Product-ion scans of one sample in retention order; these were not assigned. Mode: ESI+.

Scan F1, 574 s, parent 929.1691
      m/z  相対強度 [%]
-------------------
 117.0894        16
 505.3363        13
 563.3757        11
 621.4203        14
 679.4595        17
 737.5004        12
 795.5383        16
 853.5914         9
 927.1887        10
 929.1703       100

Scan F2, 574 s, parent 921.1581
      m/z  相対強度 [%]
-------------------
 117.0898       100
 175.1312        68
 186.1221        41
 244.1659        58
 273.1845        51
 302.2078        52
 331.2269        47
 737.5021        50
 917.1223        64
 917.6245        45

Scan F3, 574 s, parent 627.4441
      m/z  相対強度 [%]
-------------------
  99.0804        64
 117.0897       100
 157.1021        58
 186.1222        90
 215.1442        92
 247.8285        46
 267.1761        71
 305.8733        53
 389.2504        49
 447.2922        89

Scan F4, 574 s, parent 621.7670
      m/z  相対強度 [%]
-------------------
  81.0285        52
 117.0891        69
 215.1437        72
 233.1721        65
 244.1677        51
 247.8310        62
 267.1772        57
 389.2472        50
 619.3651       100
 619.3954        92

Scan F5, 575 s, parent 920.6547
      m/z  相対強度 [%]
-------------------
  99.0785        49
 117.0894       100
 175.1317        65
 215.1463        57
 233.1722        54
 244.1644        70
 302.2075        53
 737.4999        45
 916.6229        54
 917.1274        71

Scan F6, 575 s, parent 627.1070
      m/z  相対強度 [%]
-------------------
  81.0278        63
 117.0902        88
 186.1219       100
 233.1769        70
 247.8333        64
 267.1765        90
 380.2465        62
 389.2510       100
 438.2829        77
 505.3371        80

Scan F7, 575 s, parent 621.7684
      m/z  相対強度 [%]
-------------------
  81.0292        70
 117.0897       100
 186.1243        74
 215.1468        82
 247.8317        63
 273.1886        78
 389.2509        79
 447.2905        75
 467.3076        75
 619.3668        77

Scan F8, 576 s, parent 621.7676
      m/z  相対強度 [%]
-------------------
  81.0302        43
 117.0886        98
 175.1326        45
 186.1229        75
 233.1755        47
 247.8294        75
 273.1881        87
 409.2674        45
 447.2964        54
 619.3721       100

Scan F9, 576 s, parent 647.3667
      m/z  相対強度 [%]
-------------------
 337.1036       100
 338.1100         8
 644.5124         3
 647.3617        45

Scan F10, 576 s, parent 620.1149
      m/z  相対強度 [%]
-------------------
  99.0797        47
 117.0898       100
 186.1226        71
 215.1424        50
 233.1738        46
 244.1657        54
 247.8318        71
 267.1783        57
 389.2526        61
 447.2913        83

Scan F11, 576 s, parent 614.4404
      m/z  相対強度 [%]
-------------------
 108.0837       100
 117.0898        71
 175.1313        35
 186.1252        49
 195.8031        35
 215.1492        39
 233.1719        35
 505.3354        31
 611.3934        49
 612.4211        46

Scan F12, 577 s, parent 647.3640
      m/z  相対強度 [%]
-------------------
 337.1046       100
 338.1059         7
 647.3645        26

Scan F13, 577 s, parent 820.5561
      m/z  相対強度 [%]
-------------------
 101.0944        10
 117.0875         9
 764.1910        22
 764.5225        22
 764.8499        10
 797.5544        14
 798.0399        11
 818.0697        21
 818.5765        22
 820.5552       100

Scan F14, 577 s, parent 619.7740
      m/z  相対強度 [%]
-------------------
  99.0792        49
 117.0891       100
 175.1318        56
 233.1750        70
 247.8321        51
 267.1774        49
 389.2488        56
 447.2876        49
 496.3245        47
 505.3315        60

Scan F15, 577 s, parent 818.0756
      m/z  相対強度 [%]
-------------------
  99.0782        19
 764.1938        57
 764.5312        25
 764.8480        23
 797.5535        29
 814.5378        72
 815.0394       100
 815.5605        86
 816.0670        58
 818.0721        64

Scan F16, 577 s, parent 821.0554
      m/z  相対強度 [%]
-------------------
 157.1213        10
 337.1041        10
 764.1970        12
 764.5356        13
 764.8712         7
 817.5669         8
 818.0776        29
 818.5770        27
 819.0776        22
 821.0555       100

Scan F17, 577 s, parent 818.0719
      m/z  相対強度 [%]
-------------------
 157.1213        19
 764.1961        36
 764.5317        36
 768.5204        21
 814.5323        79
 815.0356       100
 815.5487        80
 816.0611        59
 816.5625        51
 818.0728        73

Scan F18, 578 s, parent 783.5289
      m/z  相対強度 [%]
-------------------
  87.0421        35
 117.0898        13
 258.1617        10
 445.2345        16
 475.2842        13
 779.5232        16
 781.2227        22
 781.5594        21
 781.8696        44
 783.5354       100

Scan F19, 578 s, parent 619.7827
      m/z  相対強度 [%]
-------------------
  99.0787        63
 117.0899       100
 175.1307        63
 244.1676        56
 267.1743        65
 380.2453        56
 409.2659        68
 438.2862        66
 447.2949        70
 505.3389        54

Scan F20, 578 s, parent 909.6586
      m/z  相対強度 [%]
-------------------
  87.0434        69
 101.0956        53
 108.0844        65
 115.0731        78
 117.0920        90
 175.1334        88
 204.1532        48
 233.1724       100
 291.2155        30
 909.6642        32

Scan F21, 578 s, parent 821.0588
      m/z  相対強度 [%]
-------------------
 206.1394        11
 337.0992        12
 764.5210        10
 764.8604        17
 765.1892        11
 798.0661        16
 818.0724        30
 818.5880        29
 819.0801        14
 821.0571       100

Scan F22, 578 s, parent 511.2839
      m/z  相対強度 [%]
-------------------
  88.0488         8
 142.9358       100
 160.9481        18
 195.1113        13
 255.1612         9
 283.2518         9
 469.3110        11
 508.5446        11
 509.5479         8
 509.5883         8

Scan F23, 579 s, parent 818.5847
      m/z  相対強度 [%]
-------------------
 764.8471        35
 798.0657        40
 798.5601        36
 814.5328        53
 815.0406        63
 815.5771        95
 816.0530       100
 816.5560        36
 817.0550        29
 818.5822        47

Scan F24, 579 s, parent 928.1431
      m/z  相対強度 [%]
-------------------
 175.1301        82
 505.3328        90
 563.3804        89
 621.4174        79
 622.4227        76
 679.4574        96
 737.5051        77
 853.5919        77
 908.1121        73
 928.1516       100

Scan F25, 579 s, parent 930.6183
      m/z  相対強度 [%]
-------------------
  87.0422        13
 505.3352        11
 563.3735        10
 621.4264         9
 679.4564        12
 737.5036        16
 795.5416        10
 928.1353        24
 928.6473        29
 930.6238       100

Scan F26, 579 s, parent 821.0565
      m/z  相対強度 [%]
-------------------
  99.0796        26
 157.1193        16
 235.1636        14
 337.1036        31
 764.5245        16
 798.0551        21
 818.0818        55
 818.5933        31
 819.1050        16
 821.0494       100

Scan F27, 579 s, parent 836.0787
      m/z  相対強度 [%]
-------------------
  99.0796         9
 117.0916         9
 215.1634         9
 337.1017        10
 782.8469        11
 815.0467         9
 815.5583         9
 833.5998        18
 834.0995        13
 836.0759       100

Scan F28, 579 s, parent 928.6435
      m/z  相対強度 [%]
-------------------
  87.0420        93
 117.0877        41
 505.3381        39
 563.3741        50
 621.4166        56
 679.4567        50
 737.4968        34
 795.5480        40
 853.5930        41
 928.6436       100

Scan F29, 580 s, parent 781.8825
      m/z  相対強度 [%]
-------------------
  87.0436        85
  99.0794        65
 229.1416        41
 233.1692        44
 641.4310        49
 778.4757        56
 778.5550        48
 779.5250        68
 780.2245        66
 781.8787       100

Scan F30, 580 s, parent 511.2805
      m/z  相対強度 [%]
-------------------
 142.9374       100
 144.9410         7
 253.2601         8
 254.2460        78
 281.2918         7
 282.2784        32
 283.2779        15
 508.5699         8
 509.5054        36
 511.2824         8

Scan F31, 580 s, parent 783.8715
      m/z  相対強度 [%]
-------------------
  81.0306        17
 175.1307        15
 445.2275        13
 496.3259        13
 780.5365        13
 781.2098        33
 781.5344        53
 781.8791        39
 782.2188        43
 783.8698       100

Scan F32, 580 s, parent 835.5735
      m/z  相対強度 [%]
-------------------
  87.0413        10
  99.0792         7
 115.0718         6
 117.0896         9
 670.4530         6
 679.4765         6
 782.8579         8
 833.0991        19
 833.6042        11
 835.5733       100

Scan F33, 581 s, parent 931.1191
      m/z  相対強度 [%]
-------------------
  87.0422        11
 505.3345         4
 795.5374         4
 907.6125         7
 908.1204         7
 908.6159         5
 928.1430        27
 928.6439        28
 929.1589        39
 931.1208       100

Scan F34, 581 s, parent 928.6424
      m/z  相対強度 [%]
-------------------
  87.0421        55
 117.0895        23
 203.1263        25
 447.2931        16
 679.4523        20
 907.6168        33
 908.1205        30
 926.1569        16
 926.6665        16
 928.6432       100

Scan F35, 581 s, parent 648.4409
      m/z  相対強度 [%]
-------------------
 117.0864         4
 256.9523         4
 337.1039       100
 338.1066        10
 640.7761         3
 646.4288         5
 648.4446        35

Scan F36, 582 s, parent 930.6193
      m/z  相対強度 [%]
-------------------
  87.0423        10
 175.1314         3
 505.3365         3
 907.6130         6
 908.1221         5
 908.6280         4
 928.1423        35
 928.5247         3
 928.6448        27
 930.6224       100

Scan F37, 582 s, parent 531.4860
      m/z  相対強度 [%]
-------------------
 120.9894         3
 149.0947         2
 190.9010         5
 239.8898         2
 366.1345         2
 507.8528         2
 511.8884         3
 529.3967         4
 529.4410         4
 531.4872       100

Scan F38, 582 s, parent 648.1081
      m/z  相対強度 [%]
-------------------
 115.9628         3
 117.0889         6
 186.1212         6
 267.1795         4
 273.1895         4
 337.1048       100
 338.1081         9
 409.2586         4
 646.4196         5
 648.1103        65

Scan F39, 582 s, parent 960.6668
      m/z  相対強度 [%]
-------------------
  87.0437         4
 117.0899         9
 175.1332         7
 337.1043         4
 679.4739         5
 957.6567         4
 957.9984         8
 958.1915        18
 958.6854        10
 960.6707       100

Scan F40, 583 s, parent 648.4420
      m/z  相対強度 [%]
-------------------
 117.0904         5
 215.1472         3
 247.8300         5
 248.1597         3
 254.9568         5
 337.1042       100
 338.1060        16
 646.4387         6
 648.4441        64

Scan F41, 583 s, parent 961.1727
      m/z  相対強度 [%]
-------------------
 337.1078         4
 389.2544         6
 621.4111         4
 957.1786         4
 957.6779         7
 958.1899        13
 958.6946        10
 959.1882         5
 959.6672        21
 961.1697       100

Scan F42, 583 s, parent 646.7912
      m/z  相対強度 [%]
-------------------
  99.0775         7
 117.0888        10
 157.1210         8
 175.1358        22
 186.1235         6
 233.1730        11
 236.9465         9
 273.1832         7
 337.1054       100
 622.4296         8

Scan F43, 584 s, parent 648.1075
      m/z  相対強度 [%]
-------------------
  81.0300         5
  99.0788         5
 117.0896         9
 186.1239         6
 244.1646         6
 254.9590         5
 267.1768         7
 337.1052        64
 338.1064         9
 648.1092       100

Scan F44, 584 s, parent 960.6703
      m/z  相対強度 [%]
-------------------
 115.0745         3
 117.0881         3
 331.2130         2
 447.2874         2
 853.5912         3
 957.6651         3
 957.7290         3
 958.1927        19
 958.6871        19
 960.6679       100

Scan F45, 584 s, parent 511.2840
      m/z  相対強度 [%]
-------------------
 142.9362       100
 160.9495         8
 254.2457        34
 281.2959         8
 282.2794        40
 283.2797         6
 508.5858        10
 509.4998        35
 509.5976         6
 511.2811        18

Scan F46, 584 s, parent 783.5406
      m/z  相対強度 [%]
-------------------
  87.0424        17
 117.0879         7
 363.9159         9
 447.2907         6
 779.5366         6
 780.5421         8
 781.2073        10
 781.5377        23
 781.8831        39
 783.5345       100

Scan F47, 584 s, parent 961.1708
      m/z  相対強度 [%]
-------------------
  87.0429         2
 117.0884         2
 621.4260         2
 957.6813         4
 957.9849         2
 958.1907        19
 958.6896        18
 959.1941        12
 959.6628        12
 961.1702       100

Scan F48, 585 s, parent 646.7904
      m/z  相対強度 [%]
-------------------
 117.0899        29
 186.1239        28
 215.1454        14
 244.1649        15
 267.1850        20
 337.1009       100
 447.2897        16
 496.3323        14
 621.4222        21
 646.7922        29

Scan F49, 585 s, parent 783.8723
      m/z  相対強度 [%]
-------------------
  81.0317         6
  87.0437         7
 117.0898        11
 175.1322         7
 447.2923         9
 781.2026         9
 781.5400        19
 781.8896        22
 782.2281        24
 783.8747       100

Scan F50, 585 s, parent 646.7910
      m/z  相対強度 [%]
-------------------
  81.0295        23
  99.0784        17
 117.0897        31
 215.1420        29
 247.8307        19
 267.1778        21
 337.1049       100
 389.2529        18
 563.3757        17
 646.7929        18

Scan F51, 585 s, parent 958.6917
      m/z  相対強度 [%]
-------------------
  87.0423        16
 117.0895        31
 175.1315        22
 563.3752        15
 679.4539        24
 737.5012        19
 795.5492        25
 796.5549        14
 853.5862        19
 958.6906       100

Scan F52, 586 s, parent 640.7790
      m/z  相対強度 [%]
-------------------
 117.0900        96
 215.1434        69
 247.8267        81
 389.2542        65
 438.2904        77
 467.3077        92
 505.3313        68
 638.0926        62
 638.4249       100
 638.7596        67

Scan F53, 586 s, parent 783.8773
      m/z  相対強度 [%]
-------------------
  87.0422         9
  99.0770         6
 117.0922         7
 447.2865         7
 505.3408         7
 781.2096        10
 781.5439        11
 781.8935        15
 782.2238        21
 783.8741       100

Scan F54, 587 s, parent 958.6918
      m/z  相対強度 [%]
-------------------
 117.0896        13
 389.2447        11
 447.2905         9
 563.3738        18
 621.4169        15
 679.4640        12
 737.4965        14
 795.5479        14
 957.1785         8
 958.6938       100

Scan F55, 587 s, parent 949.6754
      m/z  相対強度 [%]
-------------------
 117.0910        68
 175.1305        49
 186.1212        47
 273.1884        36
 302.2068        38
 331.2310        47
 945.6513        69
 946.1482       100
 946.6452        69
 947.1381        37

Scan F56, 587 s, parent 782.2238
      m/z  相対強度 [%]
-------------------
  87.0419        37
  99.0797        66
 117.0889        86
 363.9074        48
 389.2508        42
 621.4219        45
 737.5074        39
 779.5185        56
 780.5742        51
 782.2170       100

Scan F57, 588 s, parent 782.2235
      m/z  相対強度 [%]
-------------------
  87.0426        59
  99.0790        41
 117.0895        39
 233.1730        39
 438.2859        45
 467.8089        41
 496.3265        37
 505.3327        48
 737.5012        57
 782.2250       100

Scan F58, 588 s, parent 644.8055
      m/z  相対強度 [%]
-------------------
  81.0293        79
 117.0890        98
 175.1319        68
 267.1757        86
 273.1870        78
 389.2496        85
 409.2688        79
 467.8114        63
 505.3368        79
 563.3755       100

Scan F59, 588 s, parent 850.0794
      m/z  相対強度 [%]
-------------------
 365.1336         9
 371.2404         7
 805.5299         7
 826.5748         8
 846.5958        11
 847.0957        30
 847.6031        33
 848.0932        15
 848.2131         7
 850.0771       100

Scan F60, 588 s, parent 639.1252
      m/z  相対強度 [%]
-------------------
 117.0890        85
 175.1289        46
 186.1261        81
 247.8299        56
 267.1743        78
 273.1847        54
 389.2468       100
 438.2844        80
 447.2977        83
 505.3338        83

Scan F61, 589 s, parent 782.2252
      m/z  相対強度 [%]
-------------------
  87.0434        17
 101.0940        17
 175.1299        20
 496.3308        19
 621.4177        19
 737.5002        25
 779.5188        24
 780.5220        24
 780.5565        35
 782.2253       100

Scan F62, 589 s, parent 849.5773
      m/z  相対強度 [%]
-------------------
 157.1231         9
 337.1050         7
 845.0675         6
 845.5964        16
 846.0851        11
 846.6008         6
 846.9054         6
 847.0984        30
 847.5948        32
 849.5751       100

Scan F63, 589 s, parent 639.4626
      m/z  相対強度 [%]
-------------------
  99.0789        79
 117.0892       100
 157.1205        59
 215.1449        57
 233.1757        52
 247.8316        64
 389.2509        52
 438.2915        72
 447.2931        55
 505.3372       100

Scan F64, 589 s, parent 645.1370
      m/z  相対強度 [%]
-------------------
  81.0304        59
 117.0901       100
 186.1233        58
 215.1481        60
 267.1776        57
 447.2920        97
 467.3103        67
 505.3364        61
 563.3829        56
 621.4183        73

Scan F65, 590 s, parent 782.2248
      m/z  相対強度 [%]
-------------------
  87.0426        27
  99.0784        24
 117.0901        24
 157.1209        26
 175.1312        22
 496.3261        20
 737.5010        22
 776.2139        20
 779.5137        21
 782.2202       100

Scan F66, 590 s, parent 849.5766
      m/z  相対強度 [%]
-------------------
  87.0444        14
 808.0031        11
 826.5723        14
 845.5879        15
 846.0913        17
 846.5938        14
 847.0905        35
 847.5909        36
 847.6449        11
 849.5759       100

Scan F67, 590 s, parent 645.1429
      m/z  相対強度 [%]
-------------------
 117.0900       100
 247.8270        70
 267.1752        83
 273.1844        78
 305.8752        67
 389.2507        73
 409.2650        89
 447.2920        78
 505.3340        78
 621.4159        84

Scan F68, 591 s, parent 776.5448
      m/z  相対強度 [%]
-------------------
  87.0422        59
  99.0792        79
 117.0897       100
 175.1340        56
 273.1905        53
 438.2887        64
 467.3060        56
 525.3550        47
 525.8558        52
 554.3726        64

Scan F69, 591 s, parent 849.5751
      m/z  相対強度 [%]
-------------------
 157.1202         9
 233.1824         8
 798.0679         8
 808.0023         8
 827.0761        16
 845.0916        11
 845.5828        13
 847.1036        12
 847.5970        26
 849.5790       100

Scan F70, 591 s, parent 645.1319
      m/z  相対強度 [%]
-------------------
  99.0800        62
 117.0901        60
 175.1333        61
 247.8248        69
 267.1788        56
 325.2173        61
 380.2486        57
 447.2906        83
 563.3770        73
 621.4230       100

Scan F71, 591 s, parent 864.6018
      m/z  相対強度 [%]
-------------------
  87.0420        10
 175.1349         9
 860.5687        22
 860.9326        13
 861.2592        13
 861.5798         9
 861.6337         9
 862.1102        21
 862.6306        14
 864.5972       100

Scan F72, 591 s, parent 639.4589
      m/z  相対強度 [%]
-------------------
  81.0287        89
  87.0424        58
 117.0901        78
 175.1317        72
 186.1234        81
 247.8254        75
 438.2865        69
 447.2946       100
 467.3116        71
 496.8313        65

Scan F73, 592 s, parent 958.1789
      m/z  相対強度 [%]
-------------------
  87.0422        12
 563.3759        10
 621.4136        14
 679.4576        14
 737.5015        14
 795.5411         9
 936.6396         9
 937.1374        11
 955.7076        11
 958.1850       100

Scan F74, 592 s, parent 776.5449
      m/z  相対強度 [%]
-------------------
  81.0292        52
  87.0418        57
 117.0898       100
 157.1171        48
 409.2643        51
 447.2906        57
 496.3304        52
 505.3269        50
 563.3776        53
 621.4172        48

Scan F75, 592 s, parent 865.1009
      m/z  相対強度 [%]
-------------------
  87.0432         7
 157.1199        13
 233.1734         8
 322.2247         7
 860.9229         9
 862.1277         9
 862.6224        13
 863.1230         9
 863.5632        13
 865.1055       100

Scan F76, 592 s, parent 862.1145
      m/z  相対強度 [%]
-------------------
  87.0444        32
 101.0955        43
 117.0907        32
 166.1373        21
 858.9333        45
 859.2463        40
 859.5946        35
 860.2414        42
 860.5916       100
 862.1110        48

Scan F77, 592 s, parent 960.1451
      m/z  相対強度 [%]
-------------------
  87.0420        14
 117.0910         5
 563.3793         7
 621.4207         6
 795.5474         7
 937.1323        10
 957.1680        21
 957.6693        32
 958.1846        48
 960.1440       100

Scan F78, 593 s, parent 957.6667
      m/z  相対強度 [%]
-------------------
  87.0416        81
 117.0889        35
 563.3732        42
 621.4151        38
 679.4621        31
 737.4956        30
 795.5421        41
 853.5838        28
 937.1376        33
 957.6633       100

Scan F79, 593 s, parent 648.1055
      m/z  相対強度 [%]
-------------------
 117.0891         3
 247.8276         3
 267.1777         3
 305.8701         3
 337.1031        31
 338.1070         4
 389.2517         3
 447.2937         4
 621.4191         3
 648.1074       100

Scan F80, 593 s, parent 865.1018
      m/z  相対強度 [%]
-------------------
  87.0448         8
  99.0781         8
 157.1244         9
 861.2509        12
 862.0540         8
 862.1246        18
 862.6349        11
 863.1477         8
 863.5724        26
 865.0972       100

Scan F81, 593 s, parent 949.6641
      m/z  相対強度 [%]
-------------------
  87.0417        51
 101.0953        45
 117.0887       100
 175.1306        98
 215.1435        52
 331.2321        45
 447.2930        46
 563.3729        43
 737.5101        46
 795.5361        55

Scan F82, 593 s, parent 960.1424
      m/z  相対強度 [%]
-------------------
  87.0418         8
 117.0897         5
 795.5541         5
 936.6342         6
 937.1318         6
 937.6406         5
 957.1655        28
 957.6653        26
 958.1879        39
 960.1432       100

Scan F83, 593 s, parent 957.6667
      m/z  相対強度 [%]
-------------------
  87.0421        55
 563.3784        26
 621.4166        30
 679.4614        28
 737.5099        22
 853.5855        24
 936.6422        34
 937.1463        36
 955.7123        27
 957.6708       100

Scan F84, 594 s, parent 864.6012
      m/z  相対強度 [%]
-------------------
 117.0900         6
 157.1203         5
 233.1733         5
 860.2549         9
 860.5652        14
 860.9260        13
 861.9351         9
 862.1330        12
 862.6335        13
 864.6028       100

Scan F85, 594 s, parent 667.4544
      m/z  相対強度 [%]
-------------------
  81.0279         9
 101.0688         8
 117.0885        22
 325.1944         8
 344.9001         8
 365.1351        15
 574.3830         8
 648.1123        15
 664.4759        12
 667.4537       100

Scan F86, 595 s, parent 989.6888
      m/z  相対強度 [%]
-------------------
 117.0894         7
 175.1315         8
 621.4095         7
 902.6263         9
 960.1500        10
 961.6533         7
 986.1965         7
 987.2103        16
 987.7101        14
 989.6877       100

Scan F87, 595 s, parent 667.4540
      m/z  相対強度 [%]
-------------------
  87.0426         6
 117.0920         6
 186.1248         5
 244.1659         7
 267.1752         6
 325.1995         5
 664.4649         7
 665.1325         7
 665.8098         7
 667.4545       100

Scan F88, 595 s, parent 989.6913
      m/z  相対強度 [%]
-------------------
 337.0995         6
 959.6407         7
 960.1406         7
 960.6667         6
 961.1711         7
 985.7070         5
 986.6967        10
 987.1997        27
 987.7029        15
 989.6922       100

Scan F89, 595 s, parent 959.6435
      m/z  相対強度 [%]
-------------------
  87.0435        16
 679.4699         5
 795.5396         6
 853.5967         5
 936.6364        11
 937.1356         9
 937.6434         8
 957.1653        27
 957.6678        21
 959.6390       100

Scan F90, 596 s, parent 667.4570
      m/z  相対強度 [%]
-------------------
  81.0290         6
  87.0439         5
  99.0790         6
 117.0902         8
 175.1331         9
 215.1465         5
 273.1880         6
 467.3078         5
 665.8007         9
 667.4548       100

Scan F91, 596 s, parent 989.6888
      m/z  相対強度 [%]
-------------------
 117.0905         6
 337.1006         5
 679.4667         6
 795.5610         4
 960.1394         4
 986.1942         8
 986.7036         5
 987.2117        15
 987.7133        19
 989.6895       100

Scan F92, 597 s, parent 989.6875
      m/z  相対強度 [%]
-------------------
 117.0893         5
 621.4199         4
 909.6061         3
 986.1912         3
 986.7188         5
 987.1468         3
 987.2100        15
 987.7083        15
 988.1323         3
 989.6891       100

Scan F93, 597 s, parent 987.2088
      m/z  相対強度 [%]
-------------------
  81.0300        25
 117.0873        53
 175.1386        25
 418.8082        27
 505.3348        32
 661.4628        31
 737.4958        52
 854.5911        28
 985.2474        52
 987.1965       100

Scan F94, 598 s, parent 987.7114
      m/z  相対強度 [%]
-------------------
 117.0888        33
 233.1779        23
 564.3847        25
 621.4181        23
 795.5446        19
 911.6202        19
 985.2242        28
 986.1658        20
 986.2073        31
 987.7045       100

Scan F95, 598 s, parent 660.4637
      m/z  相対強度 [%]
-------------------
  87.0431        29
 117.0894        52
 247.8311        47
 365.1400        26
 438.2906        65
 447.2885        29
 621.4114        25
 657.4410       100
 657.7728        89
 658.1119        79

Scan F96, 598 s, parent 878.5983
      m/z  相対強度 [%]
-------------------
 496.3467        16
 783.5433        15
 855.5840        19
 874.1122        16
 874.6042        25
 874.6483        14
 875.9202        14
 876.1207        29
 876.6162        28
 878.5900       100

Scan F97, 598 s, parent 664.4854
      m/z  相対強度 [%]
-------------------
  99.0786        84
 101.0950        69
 117.0900       100
 175.1319        59
 186.1241        66
 215.1428        60
 233.1723        69
 267.1768        65
 505.3391        94
 661.4398        57

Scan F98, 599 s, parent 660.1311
      m/z  相対強度 [%]
-------------------
 117.0890        70
 157.1026        32
 175.1332        40
 186.1268        32
 233.1765        31
 267.1750        27
 389.2469        32
 657.4478        51
 657.7718       100
 658.1028        66

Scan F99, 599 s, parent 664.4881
      m/z  相対強度 [%]
-------------------
 117.0902       100
 247.8298        67
 305.8693        66
 325.2174        64
 380.2437        62
 389.2597        67
 447.2932        62
 467.3072        77
 621.4197        73
 661.4435        67

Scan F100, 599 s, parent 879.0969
      m/z  相対強度 [%]
-------------------
 157.1269        11
 175.1245        10
 855.5963        14
 856.0865        13
 856.5933        12
 876.1305        25
 876.6131        28
 877.1203        28
 877.3149        11
 879.0987       100

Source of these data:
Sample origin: Homo sapiens
Mass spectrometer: maXis
Material: feces
Data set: Danone fermentation study
